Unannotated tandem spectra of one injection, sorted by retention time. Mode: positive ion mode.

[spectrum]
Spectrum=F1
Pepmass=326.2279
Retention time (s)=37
mass       I(rel) (%)
70.069     9
74.064     7
97.008     9
116.075    14
130.049    5
140.063    5
141.076    6
146.032    9
172.049    19
183.149    9
186.094    11
190.037    15
207.126    8
213.126    100
214.133    7
219.999    8
229.159    6
235.132    6
276.184    7
278.158    9
283.062    8
305.159    7

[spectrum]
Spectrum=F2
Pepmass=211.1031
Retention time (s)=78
mass       I(rel) (%)
111.076    18
146.063    20
155.073    16
162.104    13
168.071    80
169.076    47
182.081    13
183.096    53
184.100    25
196.066    100
197.070    32

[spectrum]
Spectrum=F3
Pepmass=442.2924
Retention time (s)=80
mass       I(rel) (%)
100.077    6
165.146    6
185.172    14
188.073    6
197.123    9
205.095    8
212.110    9
213.089    15
214.139    9
215.134    6
227.099    5
230.117    100
231.125    5
240.154    7
244.132    11
260.821    5
329.185    6
333.075    5

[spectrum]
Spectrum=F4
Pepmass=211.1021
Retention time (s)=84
mass       I(rel) (%)
92.051     7
98.053     10
166.064    10
168.069    100
169.078    13
174.978    7
181.085    18
183.095    24
184.108    8
192.080    8
195.078    12
196.067    57
197.068    22
198.076    5
206.989    8

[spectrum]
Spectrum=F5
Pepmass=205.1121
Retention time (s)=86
mass       I(rel) (%)
91.058     26
103.064    5
115.058    32
116.055    12
117.060    16
118.071    100
119.072    24
127.057    5
130.071    16
132.082    14
142.069    27
143.076    69
144.081    33
146.063    98
147.062    16
155.062    6
157.071    7
159.093    13
160.087    6
170.064    30
171.065    9
188.076    9

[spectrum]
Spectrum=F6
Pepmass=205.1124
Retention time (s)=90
mass       I(rel) (%)
86.096     7
104.955    6
107.049    6
115.056    18
117.062    30
118.069    59
119.075    21
127.075    7
130.068    28
132.078    5
133.089    5
140.055    5
142.066    11
143.078    34
144.083    24
146.063    100
147.068    11
159.095    6
160.102    5
170.061    26
171.062    5
188.069    8

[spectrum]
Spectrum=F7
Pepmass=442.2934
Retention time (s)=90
mass       I(rel) (%)
70.071     10
72.086     3
86.100     11
101.070    4
147.078    6
173.131    4
184.108    10
185.167    25
186.163    6
188.082    6
213.090    22
215.091    7
223.073    5
226.120    9
230.117    100
231.111    19
232.131    5
234.074    4
244.132    20
288.079    6
329.177    5

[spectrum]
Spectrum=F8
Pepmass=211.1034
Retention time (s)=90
mass       I(rel) (%)
118.055    8
140.055    10
142.062    8
154.071    9
166.072    7
168.072    100
169.067    6
182.086    7
183.096    15
184.093    10
194.084    8
196.065    41
197.074    15
198.079    13

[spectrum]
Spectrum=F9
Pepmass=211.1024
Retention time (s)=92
mass       I(rel) (%)
105.047    8
115.054    5
125.075    4
139.054    5
166.062    5
167.059    7
167.175    7
168.072    100
169.078    11
171.087    4
181.084    4
182.081    10
183.092    23
184.099    5
196.064    24
197.077    21

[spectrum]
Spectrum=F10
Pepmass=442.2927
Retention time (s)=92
mass       I(rel) (%)
70.068     6
86.102     4
101.074    4
129.106    5
133.065    4
147.074    7
185.165    17
201.125    4
210.128    5
213.091    16
214.079    7
229.159    4
230.116    100
231.116    8
233.075    22
234.078    8
241.073    4
242.153    6
244.144    13
269.090    7
329.188    8
379.170    4

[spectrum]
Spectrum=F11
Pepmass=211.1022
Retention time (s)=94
mass       I(rel) (%)
110.077    4
138.124    5
141.053    4
142.077    6
154.077    4
166.072    4
167.068    7
168.073    100
169.072    3
170.080    4
182.090    8
183.096    45
184.095    4
196.068    51
197.065    16

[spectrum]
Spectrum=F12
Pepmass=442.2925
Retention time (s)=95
mass       I(rel) (%)
86.102     6
115.089    4
116.069    7
132.056    6
147.089    4
166.089    4
173.127    23
184.108    4
185.095    5
185.173    11
186.168    5
197.140    4
211.150    5
213.089    43
230.117    100
231.123    8
232.114    5
233.072    23
244.134    23
299.077    4
313.219    5
328.148    4

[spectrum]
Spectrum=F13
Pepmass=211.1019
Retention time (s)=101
mass       I(rel) (%)
105.047    3
144.067    4
167.064    5
168.072    100
169.075    18
181.080    5
182.087    6
183.095    21
184.100    6
196.068    55
197.075    10

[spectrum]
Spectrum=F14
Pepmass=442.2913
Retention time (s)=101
mass       I(rel) (%)
70.068     12
84.083     5
86.099     6
130.053    7
147.079    24
167.084    8
169.137    12
173.132    10
181.102    4
182.133    5
185.166    12
186.172    5
197.133    7
201.125    7
213.092    28
227.104    9
230.114    100
231.120    8
233.074    20
244.135    58
245.151    4
353.984    4

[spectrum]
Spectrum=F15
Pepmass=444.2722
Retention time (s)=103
mass       I(rel) (%)
70.069     9
86.102     4
101.074    4
130.055    6
147.079    27
148.081    12
169.137    5
173.131    20
183.098    4
185.165    5
199.123    4
213.106    5
214.149    3
227.111    17
230.114    21
231.113    5
244.135    100
245.135    8
259.146    4
272.142    4
298.141    4
409.172    3

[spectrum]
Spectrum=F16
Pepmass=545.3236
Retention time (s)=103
mass       I(rel) (%)
86.096     6
119.087    10
155.091    9
157.095    10
185.091    8
195.079    12
196.101    5
199.111    10
202.123    6
215.141    100
216.143    6
230.118    53
248.152    5
252.101    7
270.119    10
284.284    6
285.163    6
298.178    7
316.189    17
331.162    20
334.134    5
527.297    6

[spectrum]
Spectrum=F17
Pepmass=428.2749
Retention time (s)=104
mass       I(rel) (%)
70.069     6
84.044     6
114.099    7
137.077    7
147.077    21
155.128    10
157.135    11
169.134    10
211.146    8
213.096    10
217.105    6
226.197    8
227.104    15
229.160    11
244.134    100
245.139    12
246.125    9
292.107    10
314.167    6
350.205    11
357.218    8
417.219    9

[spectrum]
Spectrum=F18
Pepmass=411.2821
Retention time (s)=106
mass       I(rel) (%)
70.072     14
71.072     13
72.081     15
102.057    11
104.063    9
116.078    26
129.070    9
142.047    14
147.080    63
152.055    15
171.153    14
185.087    14
213.126    96
214.141    14
227.106    20
244.136    100
245.138    9
281.164    11
285.101    10
313.117    17
326.108    12
364.970    13

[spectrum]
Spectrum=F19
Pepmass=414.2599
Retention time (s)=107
mass       I(rel) (%)
70.067     6
86.100     5
130.053    7
143.122    17
147.078    28
148.078    9
171.145    7
193.116    4
199.132    3
213.126    28
226.148    3
227.106    13
228.099    4
244.133    100
245.137    10

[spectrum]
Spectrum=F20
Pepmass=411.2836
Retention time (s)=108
mass       I(rel) (%)
70.066     11
86.102     6
101.074    7
110.077    5
130.051    21
136.071    7
143.117    10
147.080    36
158.096    5
170.064    5
171.151    10
198.130    5
199.150    10
213.127    97
227.109    11
233.055    5
244.133    100
247.118    6
288.090    6
292.020    6
325.303    8
391.231    5

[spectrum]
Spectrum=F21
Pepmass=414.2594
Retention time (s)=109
mass       I(rel) (%)
70.071     24
72.086     8
84.050     6
86.102     5
116.071    4
129.070    4
130.054    13
143.123    14
147.080    51
151.051    5
171.155    8
183.121    4
195.111    5
198.127    9
213.128    34
214.127    4
227.106    12
228.110    7
229.156    6
244.134    100
245.142    15
261.120    4

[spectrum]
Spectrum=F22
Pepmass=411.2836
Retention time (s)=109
mass       I(rel) (%)
70.067     11
84.045     8
110.078    8
116.074    14
120.086    7
143.120    17
147.077    15
171.152    20
181.102    7
183.012    11
191.102    8
213.127    100
214.132    23
215.065    7
215.129    16
227.100    10
244.133    82
245.131    8
286.190    7
295.112    8
359.209    7
373.139    7

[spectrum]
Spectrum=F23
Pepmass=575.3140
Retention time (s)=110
mass       I(rel) (%)
101.074    14
120.088    25
126.061    10
147.074    11
185.094    10
195.114    13
198.114    10
213.090    10
216.099    11
217.133    59
226.132    16
240.145    13
244.135    12
245.134    29
321.064    9
331.164    41
332.168    10
394.087    9
428.216    100
429.221    20
515.233    9
524.360    11

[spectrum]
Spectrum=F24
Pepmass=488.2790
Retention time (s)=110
mass       I(rel) (%)
70.068     34
84.085     15
120.079    15
147.083    42
181.094    25
182.051    46
183.160    14
189.140    12
197.132    22
217.135    51
229.160    74
230.206    14
244.136    77
245.126    27
262.141    13
263.076    14
312.171    13
341.184    100
342.192    15
374.182    15
427.226    13
486.238    13

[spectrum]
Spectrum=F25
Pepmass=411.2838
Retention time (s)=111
mass       I(rel) (%)
72.086     4
116.076    10
140.086    3
171.151    12
199.147    4
213.128    100
214.127    8

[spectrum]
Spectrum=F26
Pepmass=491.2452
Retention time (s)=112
mass       I(rel) (%)
101.029    8
110.071    7
120.086    11
147.092    8
171.081    17
181.069    9
182.048    53
199.079    7
217.141    15
227.109    8
229.161    100
230.159    15
244.131    26
245.133    19
246.050    17
255.129    7
263.076    8
341.190    44
342.192    9
356.109    9
427.225    11
443.183    9

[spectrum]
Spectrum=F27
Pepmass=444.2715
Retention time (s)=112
mass       I(rel) (%)
70.070     9
104.063    7
130.057    8
131.055    11
147.080    26
173.133    47
174.132    7
176.119    7
185.087    8
201.129    9
213.124    14
222.132    8
227.104    11
228.033    8
228.171    7
231.098    15
244.135    100
245.128    59
283.103    8
289.098    8
298.164    8
346.138    8

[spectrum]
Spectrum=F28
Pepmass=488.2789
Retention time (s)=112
mass       I(rel) (%)
86.102     10
101.074    10
102.059    21
147.082    33
150.081    10
171.077    13
182.050    25
186.086    11
197.159    9
199.098    14
217.141    27
227.103    14
229.157    44
230.129    9
244.132    100
245.132    45
246.041    10
273.132    9
330.880    12
341.190    36
349.133    11
427.233    10

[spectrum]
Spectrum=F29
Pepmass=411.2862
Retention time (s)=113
mass       I(rel) (%)
72.085     4
116.074    11
171.153    6
213.127    100
214.128    10

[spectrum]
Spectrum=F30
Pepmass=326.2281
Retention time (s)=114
mass       I(rel) (%)
70.065     30
84.085     26
98.060     9
116.074    35
129.107    9
169.101    9
183.156    11
190.037    18
197.078    9
199.115    8
205.086    10
206.092    9
208.110    8
213.127    100
214.125    11
215.171    9
222.132    8
225.096    8
227.100    9
229.160    12
255.149    9
260.071    8

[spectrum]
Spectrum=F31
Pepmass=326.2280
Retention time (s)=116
mass       I(rel) (%)
70.068     6
115.089    5
116.076    13
126.097    5
130.122    7
181.076    5
183.156    14
184.023    5
185.168    5
190.034    11
209.095    5
209.168    5
211.155    13
213.127    100
214.132    10
215.136    11
229.163    9
263.132    5
294.083    5
295.111    5
298.097    5
323.065    5

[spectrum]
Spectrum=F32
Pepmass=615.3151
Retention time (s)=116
mass       I(rel) (%)
129.108    11
177.106    6
181.102    8
195.081    9
209.100    6
215.147    13
222.120    12
223.121    6
229.156    14
240.140    14
241.134    7
245.119    8
247.114    100
248.118    14
249.109    8
351.171    20
358.154    8
369.185    8
386.181    9
406.893    8
503.265    8
579.267    6

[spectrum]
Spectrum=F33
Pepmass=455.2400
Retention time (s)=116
mass       I(rel) (%)
70.071     7
86.099     6
123.080    7
149.114    7
150.058    6
167.084    9
169.076    6
186.094    6
192.037    7
199.114    6
211.146    10
213.090    13
215.142    100
216.147    12
239.039    6
241.088    6
244.149    7
265.122    6
281.122    7
292.129    6
293.132    9
397.218    6

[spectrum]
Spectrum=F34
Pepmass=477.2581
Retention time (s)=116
mass       I(rel) (%)
113.077    8
124.051    13
132.086    10
151.069    13
157.100    21
158.104    9
168.066    17
214.059    24
220.084    9
226.111    11
229.161    100
230.151    10
233.126    9
236.072    9
237.124    14
362.794    10
367.137    10
378.131    27
379.122    18
382.131    9
413.248    10
415.736    11

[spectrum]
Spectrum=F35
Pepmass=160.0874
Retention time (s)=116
mass       I(rel) (%)
77.044     42
95.053     31
102.051    39
116.055    35
117.062    100
118.069    73
131.077    45
140.056    42
142.062    26
144.037    46
145.056    34
158.064    39

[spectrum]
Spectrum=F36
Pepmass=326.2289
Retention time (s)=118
mass       I(rel) (%)
70.068     10
86.101     10
87.104     3
116.076    15
146.032    6
147.035    4
183.154    9
190.042    4
212.132    4
213.127    100
214.134    9
215.141    5
229.155    7

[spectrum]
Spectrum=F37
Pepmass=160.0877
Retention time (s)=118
mass       I(rel) (%)
77.044     20
79.060     12
89.043     15
91.060     19
105.041    14
115.062    29
116.055    18
117.061    100
118.067    12
130.078    27
131.077    14
132.055    14
145.048    15
158.064    10

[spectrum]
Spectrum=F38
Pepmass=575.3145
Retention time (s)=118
mass       I(rel) (%)
120.086    21
215.141    19
216.106    49
217.132    84
218.136    16
226.116    32
227.131    15
230.126    18
234.104    15
245.128    50
247.146    23
304.114    17
314.139    30
328.153    16
331.162    74
349.144    15
376.198    30
428.216    100
429.220    17
430.222    17
470.234    28
575.309    18

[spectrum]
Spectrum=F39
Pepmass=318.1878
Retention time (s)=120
mass       I(rel) (%)
70.069     8
84.085     9
85.036     8
120.079    10
125.074    21
132.078    7
137.107    7
147.118    11
153.101    14
154.106    9
156.082    12
181.102    37
182.081    10
203.125    12
226.161    15
227.122    30
244.166    24
255.116    10
257.093    8
267.107    11
272.184    8
300.172    100

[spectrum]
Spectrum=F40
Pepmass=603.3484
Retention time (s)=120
mass       I(rel) (%)
136.080    6
147.079    4
169.130    8
197.131    9
212.110    4
227.105    5
233.131    10
243.136    3
244.132    100
245.134    11
246.134    3
261.125    5
360.197    4
407.193    9
504.260    7

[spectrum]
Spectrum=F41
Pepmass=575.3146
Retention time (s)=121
mass       I(rel) (%)
113.080    15
120.086    30
129.070    19
130.054    16
188.060    18
195.117    17
201.135    13
214.055    16
216.103    13
217.140    52
218.138    25
226.119    26
229.163    13
230.112    25
234.109    19
245.132    62
324.177    17
331.163    52
341.182    18
428.215    100
429.213    26
575.318    21

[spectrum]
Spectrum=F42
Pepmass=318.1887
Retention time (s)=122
mass       I(rel) (%)
70.070     12
84.085     13
102.092    8
120.083    8
123.122    7
125.076    28
129.102    8
130.074    8
147.118    16
153.102    26
158.072    7
173.131    7
181.104    24
203.124    8
217.137    10
226.156    11
227.125    30
244.167    27
245.128    7
255.117    13
300.174    100
301.177    13

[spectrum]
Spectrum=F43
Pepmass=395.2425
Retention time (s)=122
mass       I(rel) (%)
70.068     8
86.102     15
110.076    82
111.062    9
136.054    8
155.094    43
169.093    13
176.085    34
183.149    10
205.106    9
207.118    14
211.155    10
217.122    64
224.112    9
249.101    64
266.129    100
267.125    24
314.176    11
334.170    9
339.202    12
341.186    9
363.181    11

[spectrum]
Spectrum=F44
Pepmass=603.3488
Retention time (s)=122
mass       I(rel) (%)
136.079    7
147.078    8
169.139    11
197.132    15
227.108    6
233.128    7
244.134    100
245.135    8
261.126    6
360.195    5
407.195    10
408.195    3
457.250    4
504.246    4

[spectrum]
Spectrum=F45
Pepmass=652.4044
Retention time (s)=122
mass       I(rel) (%)
126.063    4
181.108    4
198.129    6
208.112    16
209.095    5
217.122    25
226.123    5
276.174    12
294.188    4
296.164    4
303.175    3
314.174    100
315.177    19
321.200    4
322.181    17
323.179    6
339.206    19
391.231    5
419.228    3
427.263    4
436.255    5
634.356    15

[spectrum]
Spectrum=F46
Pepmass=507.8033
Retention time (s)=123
mass       I(rel) (%)
70.069     18
110.078    11
155.100    17
181.104    14
182.096    16
191.085    13
213.116    15
217.121    100
227.128    12
235.132    13
237.123    28
266.126    64
267.143    11
296.160    15
314.174    66
328.185    26
345.167    22
346.155    17
347.153    12
362.194    11
363.180    28
474.205    28

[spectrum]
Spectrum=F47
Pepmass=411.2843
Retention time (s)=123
mass       I(rel) (%)
104.995    5
116.073    25
124.115    5
130.086    9
153.102    6
155.096    7
169.101    5
186.094    5
197.140    5
199.155    8
213.127    100
214.127    5
215.137    17
226.140    5
245.138    7
251.143    9
264.105    7
272.142    7
294.192    5
306.118    5
329.073    6
338.213    6

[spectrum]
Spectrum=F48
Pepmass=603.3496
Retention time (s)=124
mass       I(rel) (%)
70.069     4
136.079    8
147.080    17
169.138    11
197.131    21
227.106    7
233.132    8
244.135    100
245.136    9
261.132    5
360.196    5
407.196    7
504.249    5

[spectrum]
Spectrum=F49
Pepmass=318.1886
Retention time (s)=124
mass       I(rel) (%)
70.068     19
85.067     12
116.072    10
120.082    26
123.126    11
125.078    33
135.091    14
147.114    16
153.105    38
159.070    10
177.093    9
197.087    9
199.128    13
201.144    15
203.119    10
215.111    17
217.142    20
227.119    32
244.167    19
255.120    23
300.176    100
301.173    28

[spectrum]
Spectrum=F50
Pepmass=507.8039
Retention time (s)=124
mass       I(rel) (%)
110.076    18
166.064    12
181.103    21
191.084    21
208.111    25
217.125    100
227.110    11
235.126    19
237.121    25
246.124    15
249.107    19
266.131    53
314.178    69
315.184    16
328.192    15
345.167    36
346.156    18
363.181    49
474.217    33
475.220    11
476.267    20
491.238    16

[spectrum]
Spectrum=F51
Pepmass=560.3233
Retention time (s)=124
mass       I(rel) (%)
186.082    3
199.111    6
203.107    32
204.108    4
217.123    100
218.124    9
231.102    52
232.105    7
245.122    6
330.206    7

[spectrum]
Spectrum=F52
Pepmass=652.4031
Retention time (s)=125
mass       I(rel) (%)
101.074    5
181.101    7
198.133    4
208.115    10
209.108    5
211.150    4
213.130    7
217.123    37
226.122    13
276.171    13
314.175    100
315.177    10
321.197    8
322.178    11
323.178    7
339.210    24
340.211    5
391.233    8
427.259    6
436.253    4
634.364    14
635.352    5

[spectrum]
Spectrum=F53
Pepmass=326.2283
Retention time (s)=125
mass       I(rel) (%)
70.071     26
86.101     31
114.093    17
116.077    18
120.095    9
136.086    9
146.033    9
154.098    8
165.138    10
180.090    8
183.146    24
190.039    9
192.034    16
201.108    8
211.156    11
213.133    17
215.144    47
217.123    11
229.159    100
230.161    12
251.174    9
276.164    17

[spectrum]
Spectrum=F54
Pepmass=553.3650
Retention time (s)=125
mass       I(rel) (%)
147.083    14
167.085    5
183.152    16
196.065    3
211.149    27
212.109    10
213.117    3
227.110    5
229.150    5
230.121    5
244.134    100
245.137    10
310.221    10
327.167    12
343.197    3

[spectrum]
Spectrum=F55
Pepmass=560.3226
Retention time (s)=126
mass       I(rel) (%)
70.071     7
86.100     5
116.069    5
140.075    4
158.088    5
159.081    4
185.097    5
199.109    4
203.107    45
204.111    6
211.151    4
217.123    100
218.126    17
231.102    57
245.120    13
246.120    6
263.141    5
264.148    4
330.206    4
331.229    4
344.190    4
398.211    4

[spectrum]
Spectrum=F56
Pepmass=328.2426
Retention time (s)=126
mass       I(rel) (%)
74.091     7
86.101     6
98.065     8
116.076    18
146.033    9
147.106    7
152.119    6
169.132    7
176.085    6
181.105    6
183.153    15
185.163    18
192.117    6
203.038    6
208.115    11
209.105    6
215.146    42
218.132    7
229.160    100
230.163    23
276.175    9
322.198    10

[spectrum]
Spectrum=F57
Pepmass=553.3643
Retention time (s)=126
mass       I(rel) (%)
147.082    13
183.153    13
211.148    28
212.113    7
227.110    4
229.153    4
244.132    100
245.135    14
343.208    3

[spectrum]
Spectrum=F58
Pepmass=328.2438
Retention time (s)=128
mass       I(rel) (%)
70.070     23
71.072     6
72.081     5
84.082     6
86.096     11
99.060     6
146.028    7
169.060    8
169.136    22
180.117    5
181.107    9
183.154    22
185.165    6
191.035    6
208.106    8
211.146    13
215.143    85
216.145    7
229.161    100
230.162    17
276.175    7
285.080    6

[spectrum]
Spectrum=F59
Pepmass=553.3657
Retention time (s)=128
mass       I(rel) (%)
147.081    6
169.137    4
183.153    9
197.132    4
211.148    29
212.149    4
227.105    5
229.160    4
244.135    100
245.137    11

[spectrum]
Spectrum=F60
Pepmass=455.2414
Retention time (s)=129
mass       I(rel) (%)
84.049     17
102.057    18
166.122    12
181.101    100
182.106    28
183.113    37
184.126    9
195.150    9
196.086    10
209.097    44
211.141    13
213.096    10
217.144    9
226.127    11
227.100    9
229.126    44
230.123    9
245.139    16
246.182    9
278.032    9
292.134    9
337.125    9

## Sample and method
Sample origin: Pseudomonas aeruginosa
Mass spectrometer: microTOF LC
Preparation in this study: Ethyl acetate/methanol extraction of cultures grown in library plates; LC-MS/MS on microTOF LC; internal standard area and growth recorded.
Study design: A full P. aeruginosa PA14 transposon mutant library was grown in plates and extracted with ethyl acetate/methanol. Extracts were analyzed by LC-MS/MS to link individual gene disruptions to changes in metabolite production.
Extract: ethyl acetate/methanol
Genotype: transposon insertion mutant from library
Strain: PA14
Dataset: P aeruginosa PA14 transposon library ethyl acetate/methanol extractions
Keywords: proteomics
